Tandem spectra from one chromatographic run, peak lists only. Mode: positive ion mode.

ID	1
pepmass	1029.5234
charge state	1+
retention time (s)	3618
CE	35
|m/z (Th)|RelativeIntensity|
|---|---|
|355.9350|845|
|753.3678|452|
|932.3732|778|
|1012.2515|1000|
$$$$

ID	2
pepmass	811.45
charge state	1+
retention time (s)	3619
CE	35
|m/z (Th)|RelativeIntensity|
|---|---|
|229.2582|38|
|243.2385|48|
|257.0515|34|
|361.2109|200|
|405.3239|52|
|437.4414|393|
|444.6751|48|
|455.2189|909|
|595.3885|430|
|608.8990|107|
|612.8372|111|
|613.4959|1000|
|617.0739|45|
|631.1904|315|
|635.7518|55|
|718.8779|83|
|793.2744|326|
|793.8903|260|
$$$$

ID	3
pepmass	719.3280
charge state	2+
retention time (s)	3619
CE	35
|m/z (Th)|RelativeIntensity|
|---|---|
|272.9916|123|
|281.1237|628|
|324.7823|418|
|335.2946|787|
|383.2599|162|
|399.2386|561|
|436.2576|461|
|571.4466|136|
|697.0456|654|
|698.3578|853|
|702.6475|723|
|784.3423|690|
|795.1129|1000|
|966.0126|301|
|1133.8577|656|
$$$$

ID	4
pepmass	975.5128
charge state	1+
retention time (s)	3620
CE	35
|m/z (Th)|RelativeIntensity|
|---|---|
|353.6956|111|
|391.0299|73|
|421.4223|202|
|456.9526|303|
|460.6887|119|
|487.5142|59|
|523.5887|98|
|545.7056|85|
|576.3083|302|
|615.4164|327|
|633.1333|98|
|652.8999|146|
|812.9133|193|
|876.1457|261|
|909.3192|311|
|927.7524|1000|
|943.5984|459|
|959.3423|130|
$$$$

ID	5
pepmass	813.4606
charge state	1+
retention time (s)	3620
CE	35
|m/z (Th)|RelativeIntensity|
|---|---|
|277.8227|24|
|293.1464|44|
|299.7910|55|
|321.0136|20|
|331.0586|23|
|352.2735|50|
|382.4230|74|
|421.3561|419|
|422.3273|140|
|424.0301|44|
|439.3961|832|
|440.3716|312|
|457.3105|1000|
|458.2789|401|
|470.4169|25|
|474.9445|29|
|579.3130|31|
|597.3591|307|
|598.4929|405|
|615.3725|919|
|616.2938|730|
|633.0987|112|
|634.1174|122|
|651.0896|24|
|692.5977|28|
|726.9297|24|
$$$$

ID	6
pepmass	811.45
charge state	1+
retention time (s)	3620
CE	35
|m/z (Th)|RelativeIntensity|
|---|---|
|241.0229|30|
|261.2350|22|
|351.3337|38|
|353.7624|35|
|391.4091|98|
|393.3737|25|
|405.0638|21|
|419.2622|149|
|437.3196|643|
|454.6975|51|
|455.4328|522|
|595.3621|339|
|613.2480|1000|
|631.0380|267|
|649.2569|37|
|674.6954|158|
|739.6295|27|
|753.2125|43|
|769.2422|39|
|788.4865|35|
|789.1385|82|
|790.5138|26|
|793.6464|22|
|794.6443|32|
|795.3472|99|
$$$$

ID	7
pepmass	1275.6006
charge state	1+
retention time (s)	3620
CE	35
|m/z (Th)|RelativeIntensity|
|---|---|
|614.4371|718|
|1082.8317|1000|
$$$$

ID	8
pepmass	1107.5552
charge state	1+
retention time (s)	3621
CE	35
|m/z (Th)|RelativeIntensity|
|---|---|
|662.0140|836|
|896.4713|141|
|971.4055|1000|
|1029.4465|348|
|1065.4427|76|
|1074.5532|665|
|1088.5377|381|
$$$$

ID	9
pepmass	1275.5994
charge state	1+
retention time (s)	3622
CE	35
|m/z (Th)|RelativeIntensity|
|---|---|
|970.7577|121|
|984.9541|686|
|1100.4973|1000|
$$$$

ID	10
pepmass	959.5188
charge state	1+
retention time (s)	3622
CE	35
|m/z (Th)|RelativeIntensity|
|---|---|
|383.3914|96|
|425.3041|31|
|428.4299|27|
|485.3970|291|
|685.2525|58|
|703.5310|41|
|735.0766|23|
|797.8724|158|
|840.5048|55|
|861.6534|77|
|899.5505|1000|
|900.4800|122|
|913.6931|55|
|915.9883|56|
|918.3054|63|
|930.5539|33|
|940.4938|36|
|941.7188|177|
$$$$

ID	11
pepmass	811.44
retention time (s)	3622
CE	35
|m/z (Th)|RelativeIntensity|
|---|---|
|289.1279|24|
|329.2097|48|
|351.1473|30|
|401.3799|58|
|405.1111|29|
|419.2733|198|
|420.1849|65|
|437.3651|597|
|455.2866|322|
|535.2247|34|
|577.8941|33|
|595.3514|472|
|613.4008|1000|
|630.9871|154|
|648.5685|99|
|649.3774|23|
|746.5916|36|
|786.7685|27|
|793.0828|84|
$$$$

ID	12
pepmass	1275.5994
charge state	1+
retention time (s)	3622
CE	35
|m/z (Th)|RelativeIntensity|
|---|---|
|372.9311|270|
|440.3541|253|
|457.4947|269|
|575.7291|624|
|661.2145|1000|
|820.0590|172|
|916.1233|158|
|1243.5967|798|
$$$$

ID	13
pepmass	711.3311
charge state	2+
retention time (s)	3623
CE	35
|m/z (Th)|RelativeIntensity|
|---|---|
|247.3866|189|
|271.3369|231|
|348.8430|99|
|484.3060|362|
|491.4529|321|
|506.2354|143|
|530.8369|335|
|539.4571|1000|
|595.3049|163|
|614.9486|163|
|647.6422|895|
|667.3464|188|
|692.0536|767|
|693.5790|280|
|742.3704|74|
|772.8093|581|
|835.6197|403|
|839.1396|518|
|887.4263|287|
|919.1028|124|
|920.3144|630|
|925.4035|435|
|1189.1317|202|
$$$$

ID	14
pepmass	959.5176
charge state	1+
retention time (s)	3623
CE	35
|m/z (Th)|RelativeIntensity|
|---|---|
|319.0165|106|
|371.4417|28|
|485.2786|38|
|695.0341|120|
|727.6725|105|
|737.7357|196|
|755.5297|128|
|798.9047|67|
|801.5106|233|
|899.7791|1000|
|900.8056|62|
$$$$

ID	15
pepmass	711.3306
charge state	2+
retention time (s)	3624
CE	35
|m/z (Th)|RelativeIntensity|
|---|---|
|206.9057|97|
|631.1414|99|
|690.5066|240|
|693.8886|505|
|698.0647|1000|
|990.4637|358|
|994.6710|199|
|1108.1400|124|
|1385.1510|431|
$$$$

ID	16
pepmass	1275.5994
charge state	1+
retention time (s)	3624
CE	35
|m/z (Th)|RelativeIntensity|
|---|---|
|1237.1091|1000|
$$$$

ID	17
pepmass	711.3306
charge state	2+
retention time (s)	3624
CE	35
|m/z (Th)|RelativeIntensity|
|---|---|
|284.7780|190|
|332.3913|141|
|347.0722|114|
|361.3572|242|
|367.3453|1000|
|449.1471|307|
|451.5257|99|
|452.3214|327|
|479.1622|136|
|495.2424|114|
|538.3171|276|
|546.2597|228|
|549.4798|229|
|566.9893|117|
|569.9195|355|
|591.3189|220|
|598.3209|114|
|605.6257|151|
|610.5900|289|
|649.6353|191|
|667.3651|194|
|675.2436|138|
|693.4413|170|
|694.0476|116|
|929.4712|298|
|965.3183|870|
|1112.8613|211|
|1132.5100|354|
$$$$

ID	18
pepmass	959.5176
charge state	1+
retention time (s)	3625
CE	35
|m/z (Th)|RelativeIntensity|
|---|---|
|457.5115|69|
|471.4784|48|
|485.0190|95|
|486.3638|65|
|503.2993|137|
|545.6105|22|
|629.6118|23|
|634.6783|26|
|671.4994|49|
|710.8939|32|
|720.3072|34|
|738.5799|151|
|797.3828|95|
|798.5170|51|
|839.5857|28|
|872.3950|78|
|884.8526|44|
|899.5359|1000|
|900.5895|252|
|915.5994|57|
|940.6160|25|
|941.4680|29|
$$$$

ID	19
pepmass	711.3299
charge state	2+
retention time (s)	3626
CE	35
|m/z (Th)|RelativeIntensity|
|---|---|
|343.9388|255|
|369.1328|211|
|508.3569|137|
|556.3759|185|
|580.5500|243|
|614.9245|160|
|638.4046|465|
|646.3721|1000|
|653.1866|229|
|666.7465|143|
|692.5988|166|
|857.9427|313|
|882.8734|399|
|886.6634|712|
|960.5804|145|
|996.9341|460|
|1139.0061|108|
$$$$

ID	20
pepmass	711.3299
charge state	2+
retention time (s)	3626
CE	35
|m/z (Th)|RelativeIntensity|
|---|---|
|383.5240|66|
|418.8723|104|
|423.2737|102|
|451.4393|67|
|490.3957|239|
|497.2267|37|
|600.2608|336|
|614.6211|81|
|647.2340|162|
|648.2926|224|
|651.2086|336|
|652.3178|195|
|655.3166|57|
|657.7290|296|
|659.0715|237|
|661.6495|352|
|675.6773|110|
|693.3958|1000|
|695.3511|162|
|786.4907|481|
|884.7481|342|
|935.5549|274|
|1129.6814|151|
|1136.6404|188|
|1289.5914|179|
$$$$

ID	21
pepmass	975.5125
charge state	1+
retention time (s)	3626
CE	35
|m/z (Th)|RelativeIntensity|
|---|---|
|365.9495|204|
|457.2857|223|
|573.4103|140|
|597.4774|51|
|616.4423|186|
|628.4011|95|
|811.4135|206|
|824.4232|102|
|957.8310|1000|
$$$$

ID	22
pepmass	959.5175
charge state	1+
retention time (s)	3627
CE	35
|m/z (Th)|RelativeIntensity|
|---|---|
|486.0325|818|
|645.3972|272|
|684.6055|1000|
|797.7067|284|
|900.7701|667|
|924.3516|363|
$$$$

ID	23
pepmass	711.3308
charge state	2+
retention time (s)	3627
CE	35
|m/z (Th)|RelativeIntensity|
|---|---|
|262.9061|355|
|311.2172|301|
|400.3823|152|
|438.4520|223|
|442.9288|392|
|503.8979|173|
|534.7863|213|
|540.2078|249|
|549.4156|98|
|571.5462|824|
|614.6508|195|
|635.6434|496|
|645.8344|240|
|654.8123|460|
|658.5797|1000|
|675.6892|223|
|693.7087|971|
|813.9003|458|
|815.5599|213|
|817.4634|152|
|867.2308|552|
|948.1599|239|
|1003.5947|105|
|1280.9501|89|
$$$$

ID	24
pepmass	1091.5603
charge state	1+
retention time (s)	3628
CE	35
|m/z (Th)|RelativeIntensity|
|---|---|
|487.4275|110|
|534.4515|154|
|662.3199|254|
|710.4115|348|
|745.8406|225|
|870.6047|588|
|1015.1807|1000|
$$$$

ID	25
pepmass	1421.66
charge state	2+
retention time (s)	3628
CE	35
|m/z (Th)|RelativeIntensity|
|---|---|
|1566.8937|26|
|1716.6774|32|
|1874.0660|63|
|1894.1371|31|
|1904.3856|20|
|1905.1482|33|
|1920.8693|91|
|1926.8280|31|
|1932.3143|25|
|1933.7548|34|
|1937.9387|86|
|1940.3727|25|
|1956.0416|49|
|1961.7336|112|
|1962.7858|33|
|1968.0760|47|
|1973.0023|23|
|1974.5043|63|
|1977.4646|66|
|1980.9285|97|
|1984.5670|28|
|1987.2469|109|
|1996.1492|1000|
|1997.0330|23|
|1998.2211|120|
$$$$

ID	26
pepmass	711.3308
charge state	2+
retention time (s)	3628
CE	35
|m/z (Th)|RelativeIntensity|
|---|---|
|268.2473|33|
|340.2815|193|
|439.1457|157|
|547.0727|350|
|557.2137|332|
|580.6292|43|
|593.5184|170|
|600.1808|575|
|609.6575|174|
|633.2512|391|
|691.5055|231|
|773.5953|58|
|778.2817|341|
|782.0764|64|
|793.3572|1000|
|833.4824|89|
|861.4498|36|
|867.0759|870|
|889.9216|79|
|927.6104|190|
|1071.9232|66|
$$$$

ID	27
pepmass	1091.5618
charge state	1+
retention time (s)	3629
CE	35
|m/z (Th)|RelativeIntensity|
|---|---|
|730.3079|731|
|811.4243|590|
|1076.6309|1000|
$$$$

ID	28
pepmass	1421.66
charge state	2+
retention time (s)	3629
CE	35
|m/z (Th)|RelativeIntensity|
|---|---|
|1786.5673|32|
|1810.4415|27|
|1828.0199|61|
|1848.3676|52|
|1918.7732|45|
|1932.1017|82|
|1939.2839|71|
|1941.3182|236|
|1944.8134|79|
|1947.9274|49|
|1949.3508|66|
|1955.0656|25|
|1958.3483|91|
|1959.3832|41|
|1962.6798|31|
|1975.8577|26|
|1977.0311|30|
|1978.3391|263|
|1979.8239|62|
|1981.8279|28|
|1985.2811|78|
|1988.2091|1000|
|1989.8290|169|
|1991.1765|43|
|1992.3489|303|
|1996.9991|29|
|1997.7552|126|
|1999.1793|33|
$$$$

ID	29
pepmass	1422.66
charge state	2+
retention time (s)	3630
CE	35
|m/z (Th)|RelativeIntensity|
|---|---|
|1191.1775|45|
|1290.5804|49|
|1394.0779|155|
|1531.9946|50|
|1757.4774|233|
|1887.5621|61|
|1892.1305|55|
|1915.1200|240|
|1916.7452|95|
|1919.0656|79|
|1920.2010|75|
|1923.0696|79|
|1925.4744|339|
|1937.5433|56|
|1938.4376|88|
|1940.2341|107|
|1941.9021|124|
|1948.8865|408|
|1950.0603|143|
|1962.9176|123|
|1963.7198|157|
|1964.4142|1000|
|1972.1946|146|
|1981.9164|139|
|1985.5302|151|
|1987.2704|69|
|1993.1483|329|
|1997.8842|142|
$$$$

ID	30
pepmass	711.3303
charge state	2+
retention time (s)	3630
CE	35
|m/z (Th)|RelativeIntensity|
|---|---|
|261.5440|91|
|299.1384|141|
|554.0882|255|
|557.4702|255|
|571.2368|94|
|598.3186|833|
|599.1320|896|
|651.4537|229|
|693.6025|854|
|694.2872|720|
|816.0464|457|
|860.8516|154|
|866.9132|1000|
|894.0152|840|
|900.2512|336|
|961.8945|87|
|1092.8969|535|
|1324.9292|89|
$$$$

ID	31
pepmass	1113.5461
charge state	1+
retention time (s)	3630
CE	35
|m/z (Th)|RelativeIntensity|
|---|---|
|382.2690|588|
|465.9283|134|
|521.9518|327|
|629.4443|177|
|1056.0992|974|
|1068.7646|1000|
$$$$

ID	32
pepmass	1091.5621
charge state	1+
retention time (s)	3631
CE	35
|m/z (Th)|RelativeIntensity|
|---|---|
|763.0391|326|
|848.4919|248|
|1073.8064|1000|
$$$$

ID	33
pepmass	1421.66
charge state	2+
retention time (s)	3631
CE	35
|m/z (Th)|RelativeIntensity|
|---|---|
|1680.0277|35|
|1738.4419|43|
|1866.7922|47|
|1884.6810|41|
|1923.4569|168|
|1931.3888|123|
|1933.7460|44|
|1937.0242|58|
|1942.4003|136|
|1948.4792|74|
|1954.4044|347|
|1958.7919|155|
|1959.7478|441|
|1960.5597|75|
|1961.3187|72|
|1964.7579|474|
|1967.5282|135|
|1971.3578|40|
|1972.4539|596|
|1974.1969|235|
|1975.1888|47|
|1978.2577|527|
|1979.9183|132|
|1985.5529|79|
|1995.3020|56|
|1997.6692|134|
|1998.3240|97|
|1999.5883|1000|
$$$$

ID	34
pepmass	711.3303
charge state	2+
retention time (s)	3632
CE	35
|m/z (Th)|RelativeIntensity|
|---|---|
|256.2112|378|
|288.2867|401|
|367.3724|335|
|398.1569|313|
|512.0587|304|
|552.6073|314|
|556.8754|235|
|568.3762|459|
|581.5339|431|
|591.6594|251|
|613.6718|310|
|652.7591|774|
|665.4625|240|
|668.1687|302|
|678.0555|193|
|688.5373|820|
|694.2882|430|
|702.4566|350|
|735.3270|231|
|778.0086|745|
|810.6927|654|
|844.9841|1000|
|847.3718|671|
|866.4592|616|
|875.7786|773|
|895.9997|750|
|900.5488|951|
|1024.8247|742|
$$$$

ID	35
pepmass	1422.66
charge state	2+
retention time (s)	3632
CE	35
|m/z (Th)|RelativeIntensity|
|---|---|
|1787.6980|88|
|1872.9154|108|
|1881.2014|145|
|1897.5662|92|
|1904.0111|84|
|1908.8461|508|
|1914.4342|924|
|1922.6500|107|
|1927.5046|228|
|1935.0741|209|
|1938.9855|194|
|1944.6766|229|
|1946.1886|134|
|1949.3163|145|
|1950.3131|1000|
|1955.1630|94|
|1956.5867|89|
|1958.4519|167|
|1973.6161|80|
|1974.4797|125|
|1977.2001|118|
|1981.0587|184|
|1981.9440|196|
|1983.3243|92|
|1986.5529|206|
|1991.1570|299|
|1996.3666|94|
|1998.8124|80|
$$$$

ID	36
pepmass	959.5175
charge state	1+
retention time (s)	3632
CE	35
|m/z (Th)|RelativeIntensity|
|---|---|
|371.3494|79|
|441.4344|255|
|738.6115|227|
|900.4576|100|
|901.6905|1000|
|955.8316|113|
$$$$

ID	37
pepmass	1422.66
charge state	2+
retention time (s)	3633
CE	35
|m/z (Th)|RelativeIntensity|
|---|---|
|1290.0452|22|
|1857.7209|28|
|1874.0237|22|
|1881.7059|31|
|1905.4237|32|
|1910.7882|64|
|1918.3430|22|
|1921.3176|25|
|1957.0560|671|
|1958.7288|170|
|1959.6351|36|
|1963.8949|94|
|1965.8855|131|
|1966.8577|96|
|1968.8612|28|
|1969.4801|36|
|1971.1174|108|
|1974.7179|41|
|1984.6183|1000|
|1988.0668|49|
|1989.0580|35|
|1990.6799|48|
|1996.7723|36|
|1999.5631|53|
$$$$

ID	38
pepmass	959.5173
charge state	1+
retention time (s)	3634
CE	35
|m/z (Th)|RelativeIntensity|
|---|---|
|276.2707|256|
|425.2410|241|
|459.8004|185|
|485.1125|194|
|576.4641|63|
|579.4033|280|
|764.4135|173|
|773.5952|146|
|872.6469|684|
|901.4832|1000|
|933.1047|52|
$$$$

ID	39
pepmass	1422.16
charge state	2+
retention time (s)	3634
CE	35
|m/z (Th)|RelativeIntensity|
|---|---|
|1769.9718|550|
|1785.2506|281|
|1803.6010|103|
|1895.3655|207|
|1899.0946|165|
|1901.9259|123|
|1906.3705|103|
|1918.5917|140|
|1923.4750|133|
|1936.6166|185|
|1940.4460|258|
|1943.1010|594|
|1945.7509|206|
|1949.1823|283|
|1951.2697|120|
|1957.4690|270|
|1959.6653|282|
|1962.7234|155|
|1964.0779|186|
|1965.7791|154|
|1969.6617|226|
|1971.7657|155|
|1979.6853|1000|
|1981.4379|974|
|1985.7740|167|
|1994.9968|199|
|1997.5577|123|
|1999.8036|249|
$$$$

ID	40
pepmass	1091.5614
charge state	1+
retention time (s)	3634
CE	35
|m/z (Th)|RelativeIntensity|
|---|---|
|640.4805|1000|
$$$$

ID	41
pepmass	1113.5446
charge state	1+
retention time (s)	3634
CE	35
|m/z (Th)|RelativeIntensity|
|---|---|
|478.7637|438|
|713.4043|660|
|805.5288|223|
|857.7100|166|
|1033.7810|584|
|1061.9463|1000|
$$$$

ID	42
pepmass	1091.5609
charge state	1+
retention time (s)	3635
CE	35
|m/z (Th)|RelativeIntensity|
|---|---|
|532.3320|1000|
|630.2761|444|
|736.0526|122|
|826.3600|154|
|839.8630|175|
|1075.2318|671|
$$$$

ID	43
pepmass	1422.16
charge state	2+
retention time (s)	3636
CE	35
|m/z (Th)|RelativeIntensity|
|---|---|
|1080.4197|82|
|1807.6661|128|
|1854.2467|80|
|1877.6633|74|
|1886.0007|235|
|1942.2919|113|
|1942.9730|111|
|1944.8689|635|
|1948.4460|133|
|1951.5092|193|
|1953.7596|75|
|1960.2004|1000|
|1964.3591|443|
|1965.5089|121|
|1966.9456|116|
|1968.3253|618|
|1970.4895|161|
|1971.5792|590|
|1973.5608|260|
|1978.7059|140|
|1981.8469|958|
|1982.7750|506|
|1985.8798|92|
|1986.9569|95|
|1990.0106|204|
|1994.3512|964|
|1995.5743|150|
|1997.9396|268|
$$$$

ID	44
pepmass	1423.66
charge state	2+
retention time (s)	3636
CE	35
|m/z (Th)|RelativeIntensity|
|---|---|
|1735.7828|58|
|1854.5432|123|
|1869.8441|287|
|1915.1578|82|
|1917.8074|266|
|1927.5753|62|
|1931.6447|271|
|1937.2429|177|
|1939.2600|61|
|1940.0929|375|
|1945.0627|67|
|1946.0837|1000|
|1949.3837|69|
|1951.3854|129|
|1952.2157|82|
|1954.0768|87|
|1955.0847|501|
|1965.2894|424|
|1972.9421|75|
|1975.9978|95|
|1977.9000|201|
|1982.1381|70|
|1984.0316|83|
|1986.9523|264|
|1989.1249|259|
|1994.0164|148|
|1994.8734|292|
|1999.8986|174|
$$$$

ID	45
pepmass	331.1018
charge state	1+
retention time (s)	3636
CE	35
|m/z (Th)|RelativeIntensity|
|---|---|
|126.9634|42|
|164.9560|27|
|168.8136|1000|
|177.0490|81|
|210.9703|504|
|241.1866|63|
|252.8732|71|
|270.7624|189|
|272.1396|31|
|289.3448|26|
|299.3097|24|
|303.2138|195|
|313.2219|208|
|316.2076|24|
$$$$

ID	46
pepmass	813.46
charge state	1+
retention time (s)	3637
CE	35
|m/z (Th)|RelativeIntensity|
|---|---|
|369.2607|23|
|403.4880|22|
|421.4240|243|
|439.2850|390|
|457.2106|761|
|561.4005|21|
|579.5505|77|
|597.3808|250|
|615.3528|1000|
|627.5634|31|
|632.8130|89|
|650.1860|22|
|706.5544|33|
$$$$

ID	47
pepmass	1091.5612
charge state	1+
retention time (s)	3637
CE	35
|m/z (Th)|RelativeIntensity|
|---|---|
|617.1494|123|
|879.0778|166|
|1009.5927|1000|
|1073.9374|811|
|1074.7886|189|
$$$$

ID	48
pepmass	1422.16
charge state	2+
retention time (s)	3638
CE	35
|m/z (Th)|RelativeIntensity|
|---|---|
|1822.9309|27|
|1838.6737|23|
|1847.8092|36|
|1866.3195|33|
|1882.3059|74|
|1897.8817|45|
|1919.8708|105|
|1924.7810|29|
|1930.4104|42|
|1937.7987|45|
|1944.6985|25|
|1946.6866|42|
|1951.0182|27|
|1966.0350|37|
|1966.7631|36|
|1969.5315|126|
|1971.7184|132|
|1979.0887|48|
|1980.3038|1000|
|1981.2014|39|
|1982.6160|97|
|1985.8727|99|
|1988.3660|296|
|1989.7338|595|
|1992.7133|27|
|1994.2531|39|
|1997.9110|41|
|1999.5834|209|
$$$$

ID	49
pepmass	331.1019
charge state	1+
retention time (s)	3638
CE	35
|m/z (Th)|RelativeIntensity|
|---|---|
|108.8967|81|
|127.0015|76|
|138.9608|29|
|177.1543|51|
|209.1212|52|
|210.9037|1000|
|220.1703|43|
|223.0402|62|
|228.9318|85|
|235.1288|116|
|243.3090|40|
|248.1808|29|
|253.0668|43|
|255.1046|42|
|267.2988|68|
|270.8122|280|
|275.1311|82|
|289.2093|65|
|313.1272|398|
$$$$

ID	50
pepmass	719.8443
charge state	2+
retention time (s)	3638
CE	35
|m/z (Th)|RelativeIntensity|
|---|---|
|218.8352|60|
|392.3192|272|
|434.6755|178|
|480.6015|110|
|488.4251|536|
|502.3751|123|
|583.3101|73|
|588.0670|280|
|603.0650|217|
|613.4236|550|
|636.6777|1000|
|691.4431|258|
|701.2532|146|
|702.4691|231|
|708.5590|129|
|794.6697|882|
|915.0989|89|
|950.0517|435|
|1090.8557|77|
|1116.2827|662|
|1159.8539|166|
|1344.7726|206|
|1400.4559|126|
$$$$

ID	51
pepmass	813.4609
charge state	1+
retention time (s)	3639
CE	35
|m/z (Th)|RelativeIntensity|
|---|---|
|351.0817|86|
|379.3806|21|
|381.4466|66|
|399.2869|37|
|421.3690|240|
|427.7534|25|
|439.3458|531|
|457.3645|745|
|553.5515|27|
|564.4649|25|
|579.4706|60|
|597.3920|231|
|615.4191|1000|
|633.0421|147|
|633.6562|91|
|637.2148|28|
|689.9432|21|
|700.3979|21|
|758.4676|20|
$$$$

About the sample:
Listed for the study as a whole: food metagenome, blank sample
Acquired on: LTQ-FT (Thermo Fisher Scientific)
Sample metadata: food: Pork hum; organism: food metagenome
Study: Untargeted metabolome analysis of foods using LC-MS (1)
